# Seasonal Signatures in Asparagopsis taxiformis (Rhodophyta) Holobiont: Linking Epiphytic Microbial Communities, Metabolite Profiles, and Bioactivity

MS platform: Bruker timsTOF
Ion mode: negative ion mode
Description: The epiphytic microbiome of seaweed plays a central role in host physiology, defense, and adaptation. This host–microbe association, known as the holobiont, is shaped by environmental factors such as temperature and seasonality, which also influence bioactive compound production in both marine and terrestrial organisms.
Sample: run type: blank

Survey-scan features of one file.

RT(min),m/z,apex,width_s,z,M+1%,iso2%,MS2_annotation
9.48,453.2709,3.4e4,38,-,-,-,
9.48,307.2644,3.2e3,8,-,-,-,
9.48,328.2857,1.7e3,11,-,-,-,
9.51,672.2925,4.0e3,22,-,-,-,
9.51,239.0600,3.8e3,10,-,-,-,
9.51,720.2936,2.2e3,13,-,-,-,
9.54,658.2775,5.3e3,26,1,30,-,
9.54,455.2712,3.7e3,39,-,-,-,
9.54,395.3895,2.1e3,71,-,-,-,
9.54,284.2657,2.0e3,27,-,-,-,
9.56,297.2799,3.7e3,9,-,-,-,
9.63,311.2958,4.8e3,10,-,-,-,
9.66,435.2969,2.3e3,117,-,-,-,
9.68,242.1766,2.2e3,9,-,-,-,
9.73,295.2645,2.4e5,9,1,21,3,
9.73,625.5595,5.4e3,13,1,55,-,
9.76,369.3016,2.3e3,7,-,-,-,
9.81,563.2485,2.3e3,74,-,-,-,
9.83,737.4959,2.0e3,13,-,-,-,
9.86,761.5427,3.8e3,18,1,44,-,
9.86,747.5275,1.8e3,16,-,-,-,
9.89,677.2842,1.7e3,12,-,-,-,
9.91,702.3288,1.9e3,15,-,-,-,
9.95,686.3087,5.0e4,22,1,31,6,
9.95,837.5730,1.4e4,20,1,53,20,
9.95,813.5285,6.2e3,22,1,58,45,
9.95,351.2521,2.9e3,7,-,-,-,
9.95,421.2812,2.0e3,151,-,-,-,
9.95,777.5518,1.9e3,22,-,-,-,
9.95,678.2785,1.9e3,10,-,-,-,
9.95,391.0217,1.8e3,15,-,-,-,
9.97,283.2646,8.5e5,9,1,18,2,
9.97,613.5601,2.3e4,9,1,47,14,
9.97,823.5572,6.9e3,24,1,55,18,
9.97,757.6565,3.8e3,7,-,-,-,
10.00,441.2629,7.9e3,88,-,-,-,
10.00,832.3229,3.9e3,47,-,-,-,
10.03,720.2945,5.4e3,18,1,28,-,
10.03,328.2865,4.2e3,10,-,-,-,
10.03,818.3072,2.2e3,45,-,-,-,
10.03,710.2649,2.1e3,12,-,-,-,
10.06,214.8352,2.2e3,131,-,-,-,
10.06,409.3109,1.8e3,10,-,-,-,
10.09,376.2965,2.7e4,89,-,-,-,
10.12,668.3178,7.0e3,20,1,35,-,
10.12,309.2806,3.2e3,12,-,-,-,
10.12,481.3025,3.0e3,103,-,-,-,
10.15,682.3333,3.6e3,22,-,-,-,
10.15,626.2714,3.5e3,15,-,-,-,
10.18,112.9857,3.9e4,56,-,-,-,
10.18,442.2653,2.7e3,79,-,-,-,
10.21,451.2932,1.4e4,110,1,31,-,
10.21,406.2883,3.1e3,37,-,-,-,
10.24,607.4580,4.6e3,24,1,46,-,
10.24,216.8331,3.5e3,129,-,-,-,
10.27,326.2706,1.0e4,11,1,26,-,
10.27,915.5979,5.2e3,17,1,65,-,
10.27,736.2888,2.5e3,22,-,-,-,
10.27,353.3425,2.4e3,17,-,-,-,
10.27,341.0043,2.3e3,17,-,-,-,
10.27,655.4236,2.1e3,38,-,-,-,
10.27,344.2799,1.8e3,22,-,-,-,
10.30,654.3024,5.2e4,8,1,29,5,
10.30,162.9826,2.1e4,8,-,-,-,
10.30,405.2864,8.6e3,110,-,-,-,
10.30,534.3028,5.7e3,8,-,-,-,
10.30,621.4759,3.7e3,34,1,52,-,
10.30,465.3075,3.7e3,85,1,40,-,
10.30,351.2032,3.3e3,121,-,-,-,
10.30,221.1546,1.8e3,135,-,-,-,
10.33,727.5367,3.4e3,19,1,55,-,
10.36,787.5572,2.6e4,19,1,46,15,
10.36,773.5415,1.5e4,19,1,49,18,
10.36,763.5131,1.1e4,19,1,44,45,
10.36,218.8311,1.9e3,151,-,-,-,
10.43,654.5397,1.8e3,26,-,-,-,
10.43,639.5215,1.8e3,31,-,-,-,
10.46,165.0411,1.5e4,8,-,-,-,
10.46,835.5575,1.1e4,11,1,56,-,
10.46,313.0787,9.0e3,6,-,-,-,
10.46,239.0601,7.6e3,8,-,-,-,
10.46,821.5418,7.4e3,15,1,53,-,
10.46,811.5125,5.3e3,11,1,49,-,
10.46,863.5879,1.8e3,13,-,-,-,
10.49,654.3026,5.1e4,9,1,33,6,
10.49,484.3058,3.4e4,8,1,25,-,
10.49,537.3951,4.2e3,72,1,33,32,
10.49,359.0149,3.4e3,11,-,-,-,
10.49,297.2802,3.3e3,23,-,-,-,
10.49,718.6002,2.8e3,37,-,-,-,
10.49,421.1488,2.0e3,139,-,-,-,
10.49,840.4777,1.9e3,49,-,-,-,
10.49,634.5183,1.7e3,11,-,-,-,
10.52,509.3618,1.8e5,79,1,37,43,
10.52,677.5497,5.3e4,25,1,52,52,
10.52,705.5831,6.1e3,61,1,44,-,
10.52,585.3599,3.3e3,85,1,57,-,
10.52,647.3062,3.2e3,76,-,-,-,
10.52,517.2811,3.0e3,68,-,-,-,
10.52,486.2732,2.0e3,74,-,-,-,
10.52,731.4361,1.9e3,81,1,72,63,
10.52,732.3293,1.7e3,21,-,-,-,
10.55,718.3146,8.7e5,17,1,30,5,C38H43F3N7O2S-
10.55,704.2990,4.3e5,17,1,31,5,
10.55,312.2911,2.2e5,17,1,21,3,
10.55,329.2884,1.9e5,43,1,25,5,
10.55,694.2703,8.1e4,15,1,29,33,
10.55,587.3393,4.9e4,82,1,42,50,
10.55,653.4587,1.9e4,66,1,51,56,
10.55,598.2749,1.1e4,17,1,32,-,
10.55,569.3291,6.3e3,25,1,40,47,
10.55,515.2817,5.8e3,80,-,-,-,
10.55,365.2651,5.1e3,92,1,32,45,
10.55,821.6457,5.1e3,65,1,78,64,
10.55,578.2691,4.3e3,17,1,29,-,
10.55,638.2878,3.7e3,17,-,-,-,
10.55,653.5370,3.5e3,53,-,-,-,
10.55,681.6227,2.7e3,50,-,-,-,
10.55,845.6361,2.6e3,48,-,-,-,
10.55,601.3543,2.1e3,81,-,-,-,
10.55,695.5472,2.0e3,23,-,-,-,
10.55,468.2349,1.8e3,25,-,-,-,
10.55,553.3114,1.7e3,21,-,-,-,
10.58,389.3093,2.9e5,89,1,28,6,
10.58,423.0275,4.5e4,17,1,12,-,
10.58,409.0118,1.0e4,19,-,-,-,
10.58,377.2952,6.0e3,89,-,-,-,
10.58,419.1516,4.4e3,109,1,34,-,
10.58,719.5501,3.0e3,49,1,55,-,
10.58,746.3459,2.4e3,28,-,-,-,
10.58,719.6061,2.3e3,19,-,-,-,
10.58,755.5278,2.1e3,73,1,62,59,
10.58,719.4870,2.1e3,23,-,-,-,
10.58,121.0296,2.1e3,71,-,-,-,
10.58,615.3620,2.0e3,87,-,-,-,
10.58,466.0333,1.8e3,8,-,-,-,
10.58,347.2991,1.8e3,39,-,-,-,
10.62,375.2937,9.4e4,93,-,-,-,
10.62,642.5754,1.6e4,58,-,-,-,
10.62,658.2909,5.8e3,19,1,40,-,
10.62,598.3701,2.8e3,62,1,54,-,
10.62,665.3168,2.1e3,63,-,-,-,
10.62,707.5793,2.1e3,83,-,-,-,
10.62,144.9649,2.0e3,189,-,-,-,
10.62,850.5058,2.0e3,57,-,-,-,
10.62,171.1029,1.8e3,64,-,-,-,
10.62,194.9063,1.8e3,19,-,-,-,
10.65,611.3296,1.2e4,64,1,49,-,
10.65,734.3089,5.9e3,19,-,-,-,
10.65,710.2646,2.4e3,21,-,-,-,
10.65,864.5211,2.4e3,52,1,65,-,
10.65,311.1176,2.0e3,96,-,-,-,
10.65,669.6040,1.9e3,50,-,-,-,
10.65,644.5754,1.9e3,58,-,-,-,
10.68,417.3406,1.3e4,71,1,32,-,
10.68,662.3268,9.2e3,11,1,34,-,
10.68,536.4084,8.8e3,54,-,-,-,
10.68,648.3112,8.2e3,11,1,40,-,
10.68,668.3178,6.7e3,11,1,31,-,
10.68,328.2859,4.5e3,21,-,-,-,
10.68,682.3336,3.8e3,11,-,-,-,
10.68,1178.7852,3.4e3,23,-,-,-,
10.68,433.2633,2.0e3,69,-,-,-,
10.68,625.3988,1.9e3,47,-,-,-,
10.68,804.4989,1.7e3,49,-,-,-,
10.71,786.6718,1.8e4,58,1,47,-,
10.71,729.6251,8.4e3,54,1,57,-,
10.71,1119.7114,5.9e3,9,1,80,-,
10.71,701.5429,4.6e3,58,-,-,-,
10.71,527.4469,3.8e3,56,-,-,-,
10.71,383.1748,2.4e3,76,-,-,-,
10.71,569.2823,2.3e3,52,-,-,-,
10.71,1211.7526,2.2e3,25,1,83,79,
10.71,612.3855,2.0e3,58,-,-,-,
10.74,473.3852,3.4e5,64,1,36,12,
10.74,1175.7756,3.3e4,21,1,74,34,
10.74,551.3626,3.0e4,57,1,43,22,
10.74,409.3107,7.9e3,8,-,-,-,
10.74,595.3755,6.1e3,58,1,30,100,
10.74,479.3049,5.3e3,61,1,40,-,
10.74,182.9888,4.7e3,275,-,-,-,
10.74,299.0448,4.2e3,68,-,-,-,
10.74,561.4381,3.9e3,53,1,53,-,
10.74,510.2627,3.2e3,109,-,-,-,
10.74,614.3581,3.1e3,82,-,-,-,
10.74,343.0199,2.8e3,9,-,-,-,
10.74,735.3122,2.1e3,34,-,-,-,
10.77,519.3907,2.8e5,102,1,38,-,
10.77,533.4063,2.4e5,55,1,41,14,
10.77,701.5938,1.3e5,51,1,52,22,
10.77,533.3520,7.4e4,57,1,42,18,
10.77,434.3091,3.2e4,9,1,25,-,
10.77,450.2963,2.9e4,96,-,-,-,
10.77,641.5729,2.8e4,60,-,-,-,
10.77,522.3927,1.0e4,99,1,22,-,
10.77,403.3249,5.5e3,88,1,36,-,
10.77,732.2941,4.8e3,9,-,-,-,
10.77,172.9582,4.5e3,50,-,-,-,
10.77,762.5788,2.9e3,67,-,-,-,
10.77,575.4323,2.7e3,13,-,-,-,
